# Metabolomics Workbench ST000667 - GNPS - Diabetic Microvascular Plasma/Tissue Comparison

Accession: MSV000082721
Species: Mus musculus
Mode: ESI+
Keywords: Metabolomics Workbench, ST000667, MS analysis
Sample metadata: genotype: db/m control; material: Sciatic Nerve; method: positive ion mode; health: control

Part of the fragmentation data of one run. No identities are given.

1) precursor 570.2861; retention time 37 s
peak_mz	Intensity
116.967	12
134.980	3
195.036	100
376.257	3
570.287	97

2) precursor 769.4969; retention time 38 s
peak_mz	Intensity
376.261	100
377.264	92
393.288	56
394.291	57
752.515	18

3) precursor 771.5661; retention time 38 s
peak_mz	Intensity
376.260	48
377.263	100
378.266	92
379.267	36
393.285	20
394.290	48
395.291	45
396.294	21
398.242	16
754.516	18

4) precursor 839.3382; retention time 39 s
peak_mz	Intensity
425.135	24
453.167	100
839.341	11

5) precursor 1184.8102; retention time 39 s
peak_mz	Intensity
434.313	100
809.565	33
1184.817	13

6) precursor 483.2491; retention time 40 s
peak_mz	Intensity
69.046	37
119.085	25
135.077	5
295.122	3
415.212	58
483.250	100

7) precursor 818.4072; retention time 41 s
peak_mz	Intensity
119.086	11
135.080	4
267.127	4
281.136	5
387.182	25
404.208	15
414.214	2
415.212	100
432.239	40
442.268	6
443.277	3
818.410	17

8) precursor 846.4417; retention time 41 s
peak_mz	Intensity
119.086	11
135.081	3
281.138	6
415.211	100
432.238	49
846.443	23

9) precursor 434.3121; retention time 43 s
peak_mz	Intensity
59.063	18
107.088	1
119.086	7
120.089	4
121.092	1
135.081	3
136.085	2
137.086	1
281.138	1
282.139	1
283.144	1
374.246	8
376.261	2
416.223	1
417.219	20
434.314	100

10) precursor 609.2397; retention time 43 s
peak_mz	Intensity
116.969	12
195.036	100
414.220	3
415.222	11
609.241	36

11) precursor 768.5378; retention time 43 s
peak_mz	Intensity
376.260	100
393.286	56
751.508	10
768.534	17

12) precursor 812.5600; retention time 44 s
peak_mz	Intensity
252.175	2
336.229	14
376.260	38
393.287	16
398.243	63
420.285	100
421.312	6
436.335	4
437.311	41
795.534	13
812.562	25

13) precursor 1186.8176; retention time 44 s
peak_mz	Intensity
336.221	3
420.271	4
434.311	100
435.318	85
436.314	40
436.334	10
453.158	11
810.557	35
810.584	14
811.509	5
811.547	7
811.566	32
857.882	5
1124.653	6
1125.519	6
1186.805	26

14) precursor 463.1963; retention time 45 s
peak_mz	Intensity
59.063	21
59.072	6
195.031	3
195.043	3
207.035	5
403.024	7
463.197	100

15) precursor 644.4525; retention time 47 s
peak_mz	Intensity
230.249	100
450.307	15
644.452	47

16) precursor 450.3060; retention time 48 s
peak_mz	Intensity
59.062	9
98.985	17
208.952	10
210.950	13
318.920	2
320.919	19
322.916	12
392.254	2
406.230	4
432.886	100
433.202	2

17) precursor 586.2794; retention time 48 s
peak_mz	Intensity
116.969	12
134.977	5
195.036	100
308.203	4
392.255	10
586.285	96

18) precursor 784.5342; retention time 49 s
peak_mz	Intensity
370.296	4
376.260	100
392.253	34
393.286	63
409.284	2
767.508	12
784.529	19

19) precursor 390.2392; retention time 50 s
peak_mz	Intensity
57.074	3
116.971	4
117.976	2
195.038	8
196.036	4
196.051	1
222.124	1
233.079	1
271.943	1
273.147	3
288.165	3
293.214	1
306.183	10
316.144	1
316.166	5
317.210	3
329.966	2
329.985	1
330.017	1
357.194	4
372.072	3
372.228	35
373.254	2
373.279	6
390.240	100

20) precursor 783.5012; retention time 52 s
peak_mz	Intensity
308.202	14
349.283	7
374.253	13
376.262	4
391.244	4
392.253	100
392.295	10
393.293	8
394.273	4
395.061	3
395.073	7
395.082	2
396.335	4
397.343	3
414.236	4
450.300	9
765.492	4
783.512	21

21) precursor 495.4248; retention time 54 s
peak_mz	Intensity
59.063	21
59.083	3
195.037	6
216.946	4
230.249	1
256.963	5
276.946	5
306.278	6
333.253	4
357.229	3
374.934	34
390.976	6
391.145	5
393.192	6
415.282	2
433.174	7
435.006	3
437.208	3
437.377	29
446.284	14
453.176	6
495.427	100

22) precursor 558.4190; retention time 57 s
peak_mz	Intensity
59.060	1
85.104	1
89.065	6
133.086	9
177.110	2
182.187	1
215.207	2
216.948	1
221.142	5
259.224	3
264.272	2
277.215	1
290.210	1
363.297	3
364.148	1
364.301	12
364.328	3
434.258	6
454.156	2
462.988	1
478.329	24
505.084	2
540.387	2
541.362	4
541.372	4
541.383	2
541.405	27
558.421	100

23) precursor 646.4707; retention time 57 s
peak_mz	Intensity
59.062	4
89.064	4
133.084	2
177.111	8
272.258	12
304.297	13
341.147	1
359.247	9
365.140	1
397.254	2
503.444	4
564.322	2
584.073	13
586.189	13
629.351	4
629.451	14
646.467	100

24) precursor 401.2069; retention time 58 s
peak_mz	Intensity
59.063	100
296.956	13
341.092	9
401.206	67

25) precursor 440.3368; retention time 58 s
peak_mz	Intensity
57.074	3
71.087	8
85.030	5
99.007	3
119.082	1
180.980	12
198.988	5
199.005	3
345.186	1
371.390	4
395.943	1
423.243	6
440.335	100

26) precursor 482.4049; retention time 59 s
peak_mz	Intensity
89.058	14
133.086	16
195.033	11
283.179	85
360.048	7
360.062	4
360.202	4
385.286	26
385.305	21
402.274	39
422.217	20
441.280	8
447.109	4
482.400	100

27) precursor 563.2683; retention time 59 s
peak_mz	Intensity
59.063	21
195.038	3
503.105	5
519.196	5
563.275	100

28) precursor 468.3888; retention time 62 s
peak_mz	Intensity
86.098	3
104.107	12
125.000	3
177.111	4
184.074	62
256.265	2
258.106	4
274.234	3
274.273	100
283.180	9
409.228	4
450.297	12
451.355	6
468.383	7

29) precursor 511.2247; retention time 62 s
peak_mz	Intensity
91.055	5
119.083	13
215.051	10
275.067	3
275.084	3
315.094	3
346.904	3
390.971	32
393.128	3
393.149	37
449.158	2
451.129	7
511.223	100

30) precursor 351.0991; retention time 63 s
peak_mz	Intensity
193.066	14
205.103	4
232.980	2
250.994	11
277.089	16
351.101	100
